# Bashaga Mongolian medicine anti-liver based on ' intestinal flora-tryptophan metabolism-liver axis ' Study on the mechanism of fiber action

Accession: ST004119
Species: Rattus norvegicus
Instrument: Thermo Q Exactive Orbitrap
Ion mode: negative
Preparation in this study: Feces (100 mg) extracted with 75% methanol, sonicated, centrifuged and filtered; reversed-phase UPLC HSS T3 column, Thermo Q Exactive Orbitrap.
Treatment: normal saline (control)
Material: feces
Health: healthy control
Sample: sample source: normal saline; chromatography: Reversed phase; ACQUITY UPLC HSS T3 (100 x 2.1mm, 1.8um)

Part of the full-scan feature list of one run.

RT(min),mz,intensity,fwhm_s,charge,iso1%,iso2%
5.85,551.2608,5.6e4,17,-,-,-
5.85,583.1979,5.1e4,19,-,-,-
5.85,554.1240,4.0e4,9,-,-,-
5.85,138.0186,3.7e4,17,-,-,-
5.85,521.2436,2.1e4,11,-,-,-
5.85,553.3388,2.1e4,13,-,-,-
5.85,653.4265,1.8e4,11,-,-,-
5.85,131.0702,1.5e4,15,-,-,-
5.88,491.2103,3.8e5,13,1,28,-
5.88,487.1742,2.9e5,15,1,25,-
5.88,541.3147,2.9e5,9,-,-,-
5.88,339.1998,2.7e5,91,1,17,-
5.88,459.2735,2.6e5,15,-,-,-
5.88,598.1922,2.3e5,9,1,39,56
5.88,653.2380,2.2e5,9,-,-,-
5.88,573.2518,2.0e5,9,-,-,-
5.88,626.2186,1.8e5,9,-,-,-
5.88,558.3043,1.5e5,9,-,-,-
5.88,531.3004,1.2e5,9,-,-,-
5.88,534.1924,1.1e5,13,-,-,-
5.88,743.3342,9.0e4,9,-,-,-
5.88,783.5777,8.1e4,9,-,-,-
5.88,552.1268,6.2e4,9,-,-,-
5.88,630.3335,6.1e4,15,-,-,-
5.88,559.1979,5.8e4,15,-,-,-
5.88,698.9097,5.7e4,39,-,-,-
5.88,379.2492,5.3e4,15,-,-,-
5.88,524.3105,4.8e4,24,-,-,-
5.88,539.2684,4.6e4,11,-,-,-
5.88,229.9156,4.4e4,41,-,-,-
5.88,637.1411,4.0e4,7,-,-,-
5.88,163.0028,3.8e4,28,-,-,-
5.88,205.9151,3.8e4,28,-,-,-
5.88,471.3306,3.4e4,26,-,-,-
5.88,164.9264,1.5e4,17,-,-,-
5.92,487.3435,3.9e5,9,1,26,-
5.92,524.1718,2.7e5,11,-,-,-
5.92,287.2229,2.4e5,9,-,-,-
5.92,492.2346,2.4e5,9,-,-,-
5.92,509.2246,1.5e5,11,-,-,-
5.92,468.2735,1.5e5,11,-,-,-
5.92,417.2287,1.2e5,11,-,-,-
5.92,667.4762,5.1e4,19,-,-,-
5.92,554.2048,3.8e4,13,-,-,-
5.92,195.8958,3.4e4,45,-,-,-
5.92,469.3165,3.4e4,56,-,-,-
5.92,367.2127,3.2e4,24,-,-,-
5.96,357.2285,3.9e4,9,-,-,-
5.96,365.2335,3.9e4,11,-,-,-
5.99,389.2009,1.9e5,11,-,-,-
5.99,629.3303,1.3e5,22,-,-,-
5.99,455.3172,1.0e5,9,-,-,-
5.99,543.3358,8.0e4,9,-,-,-
5.99,479.3743,6.9e4,24,-,-,-
5.99,341.2334,4.9e4,15,-,-,-
5.99,433.2961,4.6e4,13,-,-,-
5.99,551.3046,4.3e4,17,-,-,-
5.99,351.2178,3.1e4,13,-,-,-
5.99,661.2756,3.1e4,30,-,-,-
5.99,411.2754,2.8e4,15,-,-,-
5.99,393.2286,2.7e4,9,-,-,-
5.99,145.0497,2.7e4,19,-,-,-
6.03,436.2471,2.8e5,11,-,-,-
6.03,343.2856,1.5e5,9,-,-,-
6.03,535.1993,1.1e5,15,-,-,-
6.03,521.3484,1.0e5,15,-,-,-
6.03,462.2688,9.0e4,26,1,46,-
6.03,499.3086,8.9e4,17,-,-,-
6.03,333.2073,7.8e4,13,-,-,-
6.03,586.3147,7.6e4,17,-,-,-
6.03,462.3314,6.0e4,22,-,-,-
6.03,337.8767,5.4e4,26,-,-,-
6.03,211.9462,4.7e4,50,-,-,-
6.03,263.8662,3.6e4,74,-,-,-
6.03,190.8579,3.3e4,22,-,-,-
6.03,194.9236,1.6e4,41,-,-,-
6.06,453.2319,3.5e5,11,1,35,-
6.06,626.3333,9.9e4,13,1,44,-
6.06,643.3233,7.2e4,11,-,-,-
6.06,276.8678,4.6e4,26,-,-,-
6.06,465.2317,3.9e4,13,-,-,-
6.06,479.2808,3.5e4,15,-,-,-
6.06,533.3119,2.2e4,15,-,-,-
6.10,469.2959,2.1e5,11,1,37,-
6.10,407.3281,1.8e5,9,-,-,-
6.10,474.2629,7.9e4,9,-,-,-
6.10,637.4317,6.0e4,35,-,-,-
6.10,160.0242,4.7e4,54,-,-,-
6.10,223.2064,4.6e4,13,-,-,-
6.10,480.3786,4.4e4,11,-,-,-
6.10,375.2201,4.1e4,17,-,-,-
6.10,490.3261,3.9e4,7,-,-,-
6.10,326.9032,3.6e4,24,-,-,-
6.10,585.4004,3.3e4,13,-,-,-
6.10,541.3740,3.2e4,24,-,-,-
6.10,375.1849,3.1e4,13,-,-,-
6.10,511.3639,2.9e4,48,-,-,-
6.10,196.9098,1.9e4,19,-,-,-
6.10,527.3043,1.7e4,13,-,-,-
6.14,283.1915,2.8e5,11,1,22,-
6.14,440.2688,1.6e5,6,-,-,-
6.14,506.2499,1.5e5,6,-,-,-
6.14,423.2755,6.7e4,26,-,-,-
6.14,112.9980,5.0e4,43,-,-,-
6.17,387.2541,2.2e5,11,-,-,-
6.17,363.2179,1.6e5,9,-,-,-
6.17,562.3151,1.5e5,11,-,-,-
6.17,433.2593,1.3e5,11,-,-,-
6.17,249.1131,9.4e4,13,-,-,-
6.17,413.1633,7.6e4,13,-,-,-
6.17,411.1475,6.9e4,11,-,-,-
6.17,379.2101,6.6e4,13,-,-,-
6.17,182.8959,6.2e4,50,-,-,-
6.17,319.1914,4.8e4,15,-,-,-
6.17,361.2414,4.7e4,11,-,-,-
6.17,424.7837,4.4e4,17,-,-,-
6.17,495.3151,3.2e4,15,-,-,-
6.17,164.9262,3.1e4,26,-,-,-
6.17,163.9125,3.0e4,41,-,-,-
6.17,538.2930,2.9e4,17,-,-,-
6.17,231.8944,2.9e4,37,-,-,-
6.21,102.9475,3.8e5,80,-,-,-
6.21,265.2174,2.6e5,17,1,17,-
6.21,445.2961,1.2e5,13,-,-,-
6.21,320.8863,1.1e5,63,-,-,-
6.21,405.2316,1.0e5,13,-,-,-
6.21,262.8583,1.0e5,113,-,-,-
6.21,191.1070,8.8e4,63,-,-,-
6.21,475.3441,8.5e4,28,1,37,-
6.21,370.8388,5.6e4,15,-,-,-
6.21,161.8489,5.1e4,39,-,-,-
6.21,214.8905,4.0e4,80,-,-,-
6.21,138.9058,3.9e4,41,-,-,-
6.21,476.7761,2.8e4,17,-,-,-
6.21,419.2440,2.8e4,9,-,-,-
6.21,171.0654,2.8e4,26,-,-,-
6.21,207.1020,2.8e4,30,-,-,-
6.21,409.2359,2.8e4,9,-,-,-
6.21,189.9308,2.7e4,24,-,-,-
6.21,279.8484,1.6e4,26,-,-,-
6.24,249.8487,1.5e5,43,-,-,-
6.24,388.3071,1.5e5,13,-,-,-
6.24,251.8458,1.0e5,50,-,-,-
6.24,289.7956,4.8e4,35,-,-,-
6.24,188.9121,4.3e4,48,-,-,-
6.24,249.8917,4.1e4,37,-,-,-
6.24,247.8985,4.1e4,11,-,-,-
6.24,200.8047,3.2e4,45,-,-,-
6.24,196.9021,2.7e4,43,-,-,-
6.24,158.8457,2.6e4,32,-,-,-
6.24,554.7185,2.4e4,37,-,-,-
6.28,621.4007,4.1e5,11,1,37,-
6.28,447.3118,2.3e5,13,1,29,-
6.28,331.1916,2.1e5,11,-,-,-
6.28,459.3119,2.1e5,24,1,30,-
6.28,112.9844,2.1e5,178,-,-,-
6.28,377.2099,1.7e5,11,-,-,-
6.28,433.3321,1.7e5,9,-,-,-
6.28,503.3380,1.5e5,11,-,-,-
6.28,295.1552,1.4e5,9,-,-,-
6.28,335.2228,9.2e4,9,-,-,-
6.28,381.2262,6.3e4,15,-,-,-
6.28,640.4509,4.8e4,30,-,-,-
6.28,393.2647,3.4e4,24,-,-,-
6.28,353.2336,3.0e4,43,-,-,-
6.28,209.9184,2.8e4,41,-,-,-
6.28,287.6120,2.3e4,17,-,-,-
6.32,102.9475,3.9e5,61,-,-,-
6.32,257.8191,2.0e5,74,-,-,-
6.32,408.2521,1.9e5,11,1,22,-
6.32,509.2886,1.9e5,24,1,22,-
6.32,314.8174,1.3e5,76,-,-,-
6.32,215.1647,1.1e5,13,-,-,-
6.32,801.3754,7.4e4,13,-,-,-
6.32,533.2579,7.2e4,9,-,-,-
6.32,468.2369,6.8e4,13,-,-,-
6.32,311.1688,6.1e4,54,-,-,-
6.32,334.8635,4.6e4,32,-,-,-
6.32,147.9167,4.5e4,22,-,-,-
6.32,299.8242,4.2e4,35,-,-,-
6.32,268.8245,3.7e4,28,-,-,-
6.32,467.3133,3.6e4,11,-,-,-
6.32,498.2974,2.9e4,35,-,-,-
6.35,309.2072,2.0e5,9,-,-,-
6.35,287.2228,1.6e5,13,-,-,-
6.35,345.2104,1.3e5,13,-,-,-
6.35,484.3031,1.3e5,9,-,-,-
6.35,308.8642,1.3e5,84,-,-,-
6.35,249.1494,1.1e5,6,-,-,-
6.35,395.2104,5.8e4,11,-,-,-
6.35,535.3276,4.6e4,30,-,-,-
6.35,489.1949,4.3e4,13,-,-,-
6.35,145.9406,4.0e4,26,-,-,-
6.35,503.3016,4.0e4,13,-,-,-
6.39,603.2624,3.9e5,11,1,28,-
6.39,523.2403,3.8e5,11,1,21,-
6.39,455.2476,2.8e5,11,-,-,-
6.39,618.1733,2.0e5,9,1,32,60
6.39,477.3584,1.8e5,11,-,-,-
6.39,557.2567,1.8e5,6,-,-,-
6.39,620.2510,1.7e5,9,-,-,-
6.39,482.2945,1.3e5,6,-,-,-
6.39,582.1966,1.2e5,6,-,-,-
6.39,639.4478,1.1e5,54,-,-,-
6.39,467.2471,1.1e5,11,-,-,-
6.39,438.2878,1.0e5,15,-,-,-
6.39,537.3250,1.0e5,11,-,-,-
6.39,584.1927,9.6e4,9,-,-,-
6.39,197.9096,9.2e4,56,-,-,-
6.39,671.2500,8.9e4,9,-,-,-
6.39,241.8858,7.9e4,76,-,-,-
6.39,281.1324,6.4e4,56,-,-,-
6.39,608.2169,6.0e4,17,-,-,-
6.39,307.1915,5.9e4,11,-,-,-
6.39,582.1735,5.7e4,9,-,-,-
6.39,285.2071,4.6e4,13,-,-,-
6.39,144.8646,2.0e4,24,-,-,-
6.42,538.3145,2.5e5,11,1,30,-
6.42,507.3326,2.2e5,11,1,29,-
6.42,389.2006,1.9e5,9,-,-,-
6.42,469.2957,1.9e5,6,-,-,-
6.42,193.8149,1.3e5,163,-,-,-
6.42,539.2995,1.3e5,13,-,-,-
6.42,385.2597,9.2e4,6,-,-,-
6.42,241.9113,6.5e4,45,-,-,-
6.42,496.2214,6.1e4,15,-,-,-
6.42,328.0520,6.0e4,9,-,-,-
6.42,436.2784,4.7e4,11,-,-,-
6.42,147.9409,4.5e4,24,-,-,-
6.42,591.2269,4.3e4,17,-,-,-
6.46,759.4321,2.3e5,9,-,-,-
6.46,584.2132,2.2e5,9,1,35,72
6.46,622.1873,1.7e5,13,-,-,-
6.46,411.2154,1.5e5,9,-,-,-
6.46,584.3211,1.2e5,7,-,-,-
6.46,425.2908,8.6e4,37,-,-,-
6.46,449.2911,6.9e4,13,-,-,-
6.46,337.2386,1.6e4,19,-,-,-
6.50,487.3429,1.4e5,17,1,38,-
6.50,611.2307,7.7e4,17,-,-,-
6.50,245.0430,4.3e4,24,-,-,-
6.50,316.8144,4.3e4,41,-,-,-
6.50,527.3025,3.8e4,13,-,-,-
6.50,282.8410,3.4e4,32,-,-,-
6.50,223.8391,3.3e4,13,-,-,-
6.50,551.3044,3.0e4,9,-,-,-
6.50,420.8409,2.9e4,13,-,-,-
6.53,621.4009,2.1e5,9,-,-,-
6.53,445.2962,1.6e5,11,1,29,-
6.53,497.2942,1.3e5,30,-,-,-
6.53,760.3880,1.1e5,9,-,-,-
6.53,211.9207,7.3e4,15,-,-,-
6.53,342.8441,7.0e4,67,-,-,-
6.53,209.8332,5.9e4,22,-,-,-
6.53,449.2673,3.3e4,45,-,-,-
6.53,663.4449,3.0e4,15,-,-,-
6.53,404.8461,2.8e4,24,-,-,-
6.53,234.1578,2.6e4,19,-,-,-
6.53,144.8719,1.4e4,15,-,-,-
6.57,877.5322,2.6e5,11,-,-,-
6.57,509.2968,2.5e5,9,-,-,-
6.57,555.1771,1.5e5,9,1,36,-
6.57,391.2161,1.3e5,11,-,-,-
6.57,581.1694,1.3e5,9,-,-,-
6.57,241.2161,1.2e5,9,-,-,-
6.57,217.8651,1.1e5,43,-,-,-
6.57,684.1172,1.1e5,9,-,-,-
6.57,671.3365,1.0e5,13,-,-,-
6.57,232.8583,1.0e5,17,-,-,-
6.57,543.2574,9.2e4,6,-,-,-
6.57,606.1739,8.6e4,19,-,-,-
6.57,899.5139,7.0e4,15,-,-,-
6.57,467.3380,6.8e4,13,-,-,-
6.57,623.1638,6.7e4,9,-,-,-
6.57,234.8555,6.7e4,17,-,-,-
6.57,536.1920,6.4e4,9,-,-,-
6.57,325.1659,6.2e4,22,-,-,-
6.57,225.8970,5.8e4,17,-,-,-
6.57,352.8533,5.7e4,32,-,-,-
6.57,341.8361,5.4e4,17,-,-,-
6.57,257.2120,5.4e4,17,-,-,-
6.57,245.9032,5.4e4,56,-,-,-
6.57,493.2634,4.4e4,11,-,-,-
6.57,231.9431,4.0e4,41,-,-,-
6.57,622.3357,3.9e4,15,-,-,-
6.57,125.8978,3.8e4,39,-,-,-
6.57,501.2571,3.2e4,15,-,-,-
6.57,411.8809,2.5e4,43,-,-,-
6.60,473.3637,3.1e5,9,-,-,-
6.60,324.8461,2.7e5,78,-,-,-
6.60,345.2104,2.5e5,11,-,-,-
6.60,242.8997,1.9e5,139,-,-,-
6.60,493.3536,1.8e5,9,1,43,-
6.60,500.2788,1.7e5,7,-,-,-
6.60,448.0874,1.5e5,9,-,-,-
6.60,249.1494,1.5e5,13,-,-,-
6.60,537.2895,1.4e5,11,1,30,-
6.60,178.8331,1.4e5,82,-,-,-
6.60,568.2188,1.3e5,9,-,-,-
6.60,297.8272,1.3e5,60,-,-,-
6.60,263.1653,1.1e5,9,-,-,-
6.60,685.3649,9.8e4,15,-,-,-
6.60,517.3166,9.6e4,11,-,-,-
6.60,487.3065,8.8e4,15,-,-,-
6.60,241.8888,6.7e4,35,-,-,-
6.60,349.8667,6.3e4,17,-,-,-
6.60,643.4724,6.1e4,26,-,-,-
6.60,326.8299,5.1e4,20,-,-,-
6.60,278.8532,4.9e4,19,-,-,-
6.60,271.2281,4.5e4,13,-,-,-
6.60,377.2000,4.4e4,19,-,-,-
6.60,210.9493,3.9e4,35,-,-,-
6.60,248.9216,3.8e4,65,-,-,-
6.60,172.8669,3.7e4,17,-,-,-
6.60,158.8457,3.7e4,32,-,-,-
6.60,219.8624,3.4e4,13,-,-,-
6.60,381.9601,1.7e4,13,-,-,-
6.64,323.2226,3.4e5,9,-,-,-
6.64,723.3805,2.4e5,13,1,35,-
6.64,237.2220,2.1e5,9,-,-,-
6.64,415.2703,1.5e5,11,-,-,-
6.64,325.8541,8.1e4,61,-,-,-
6.64,614.3306,7.9e4,13,-,-,-
6.64,371.1894,7.4e4,9,-,-,-
6.64,147.9380,5.1e4,26,-,-,-
6.64,549.3440,4.9e4,15,-,-,-
6.64,478.3618,4.6e4,13,-,-,-
6.64,209.9183,3.4e4,13,-,-,-
6.64,523.2721,3.2e4,30,-,-,-
6.64,952.5955,3.2e4,11,-,-,-
6.64,326.9033,2.9e4,15,-,-,-
6.64,189.8643,2.8e4,61,-,-,-
6.64,796.5327,2.7e4,19,-,-,-
6.68,333.2072,2.2e5,9,-,-,-
6.68,176.8361,1.4e5,69,-,-,-
6.68,259.8775,5.7e4,22,-,-,-
6.68,252.9161,5.6e4,20,-,-,-
6.68,242.8872,5.5e4,37,-,-,-
6.68,287.7986,5.3e4,20,-,-,-
6.68,359.2240,4.4e4,11,-,-,-
6.68,305.8606,4.2e4,24,-,-,-
6.68,203.8553,3.9e4,13,-,-,-
6.68,383.9570,3.7e4,15,-,-,-
6.68,621.4363,3.3e4,24,-,-,-
6.71,433.2958,4.6e5,9,-,-,-
6.71,205.8391,2.1e5,54,-,-,-
6.71,515.3045,1.3e5,13,-,-,-
6.71,469.2963,1.0e5,9,-,-,-
6.71,511.2739,7.0e4,19,-,-,-
6.71,429.3007,5.0e4,9,-,-,-
6.71,178.9228,3.8e4,26,-,-,-
6.71,296.8512,3.3e4,56,-,-,-
6.71,387.2209,3.2e4,13,-,-,-
6.71,297.2071,3.1e4,11,-,-,-
6.75,485.3273,3.4e5,9,-,-,-
6.75,347.2228,2.6e5,9,-,-,-
6.75,434.2675,1.5e5,11,-,-,-
6.75,521.2936,1.4e5,17,-,-,-
6.75,123.8934,7.9e4,76,-,-,-
6.75,190.0138,6.0e4,180,-,-,-
6.75,524.2779,5.8e4,11,-,-,-
6.78,457.3324,4.0e5,9,-,-,-
6.78,422.2677,4.0e5,11,-,-,-
6.78,449.3275,3.6e5,11,1,42,-
6.78,559.1973,3.2e5,8,1,14,-
6.78,197.8891,3.1e5,191,-,-,-
6.78,539.2161,2.9e5,8,-,-,-
6.78,532.2135,1.9e5,8,-,-,-
6.78,500.2786,1.7e5,6,1,34,-
6.78,491.3380,1.6e5,24,-,-,-
6.78,171.0191,1.4e5,263,-,-,-
6.78,123.9008,1.3e5,174,-,-,-
6.78,654.1295,1.1e5,8,-,-,-
6.78,622.1914,9.6e4,8,-,-,-
6.78,523.3638,9.3e4,80,-,-,-
6.78,467.3019,7.5e4,15,-,-,-
6.78,567.3898,3.1e4,35,-,-,-
6.82,552.1269,4.6e5,8,1,31,89
6.82,459.3480,4.5e5,9,-,-,-
6.82,392.1692,4.2e5,6,-,-,-
6.82,449.2439,4.0e5,8,-,-,-
6.82,508.1999,3.7e5,8,1,43,-
6.82,523.3099,3.1e5,15,-,-,-
6.82,375.1787,3.0e5,6,-,-,-
6.82,481.1811,2.5e5,8,-,-,-
6.82,537.2152,2.4e5,8,-,-,-
6.82,637.1412,2.3e5,8,1,37,-
6.82,407.1160,2.2e5,9,-,-,-
6.82,643.3231,2.1e5,11,-,-,-
6.82,521.2425,2.0e5,8,-,-,-
6.82,536.2076,2.0e5,8,-,-,-
6.82,527.2603,1.7e5,11,-,-,-
6.82,489.2151,1.7e5,8,-,-,-
6.82,556.1205,1.6e5,8,-,-,-
6.82,544.2499,1.4e5,8,-,-,-
6.82,390.1143,1.3e5,6,-,-,-
6.82,265.2173,1.3e5,17,-,-,-
6.82,543.1698,1.1e5,11,-,-,-
6.82,475.2467,1.1e5,11,-,-,-
6.82,155.8960,9.4e4,54,-,-,-
